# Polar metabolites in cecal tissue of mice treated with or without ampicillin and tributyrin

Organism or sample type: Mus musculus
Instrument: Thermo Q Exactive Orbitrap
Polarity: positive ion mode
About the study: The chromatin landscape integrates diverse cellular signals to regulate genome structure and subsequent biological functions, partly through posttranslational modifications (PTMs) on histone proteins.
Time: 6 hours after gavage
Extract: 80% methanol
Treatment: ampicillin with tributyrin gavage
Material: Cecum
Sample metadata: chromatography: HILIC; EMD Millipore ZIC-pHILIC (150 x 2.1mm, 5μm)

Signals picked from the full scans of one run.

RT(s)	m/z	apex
807	530.306	1.0e5
807	471.192	8.8e4
807	462.183	7.9e4
809	131.082	9.5e5
809	56.050	8.1e5
809	84.044	4.8e5
809	102.091	3.1e5
809	250.051	2.2e5
809	395.095	2.1e5
809	194.118	1.9e5
809	276.144	1.8e5
809	124.073	1.4e5
809	593.268	2.3e5
809	615.250	1.2e5
809	631.223	1.0e5
809	538.176	9.5e4
811	379.121	7.4e5
811	107.065	5.8e5
811	91.052	5.3e5
811	121.062	3.9e5
811	97.028	2.6e5
811	365.105	2.6e5
811	144.982	2.4e5
811	122.081	2.0e5
811	234.077	1.1e5
811	476.198	4.5e5
811	565.156	1.4e5
812	229.118	9.7e5
812	78.067	3.1e5
812	91.061	2.6e5
812	261.056	2.2e5
812	143.081	2.0e5
812	148.097	2.0e5
812	158.084	1.9e5
812	150.058	1.8e5
812	188.092	1.8e5
812	194.033	1.4e5
813	446.188	3.3e5
813	735.254	1.9e5
813	503.258	1.1e5
814	178.059	5.0e5
814	176.092	4.9e5
814	161.092	3.5e5
814	147.089	2.2e5
814	84.056	9.8e4
816	132.102	7.1e5
816	162.112	2.8e5
816	166.086	1.7e5
816	204.098	1.5e5
816	302.087	1.3e5
816	284.106	1.1e5
816	135.084	1.0e5
816	151.096	1.0e5
816	158.154	9.1e4
818	140.034	7.8e5
818	160.108	4.4e5
818	195.086	4.0e5
818	200.067	2.5e5
818	361.068	1.7e5
818	218.102	1.6e5
818	344.090	1.6e5
819	572.197	2.5e5
819	478.140	9.0e4
820	118.079	5.1e5
820	158.081	4.6e5
820	269.039	2.2e5
820	164.091	2.1e5
820	286.151	1.9e5
820	230.186	1.6e5
820	232.093	1.3e5
820	286.601	1.3e5
820	118.122	1.2e5
820	195.123	1.1e5
820	285.014	8.9e4
820	101.115	8.7e4
820	370.059	7.8e4
820	810.134	5.4e5
820	588.955	1.4e5
822	266.160	9.4e5
822	111.055	4.9e5
822	111.074	4.2e5
822	361.172	4.1e5
822	323.127	3.3e5
822	82.052	3.2e5
822	199.083	2.6e5
822	106.086	1.9e5
822	236.113	1.7e5
822	174.087	1.6e5
822	150.112	1.6e5
822	343.209	1.5e5
822	117.102	1.4e5
822	298.097	1.4e5
822	173.021	1.4e5
822	317.193	9.3e4
822	158.118	9.1e4
822	156.013	7.8e4
822	440.177	1.1e5
824	167.093	8.2e5
824	162.076	6.8e5
824	92.016	5.1e5
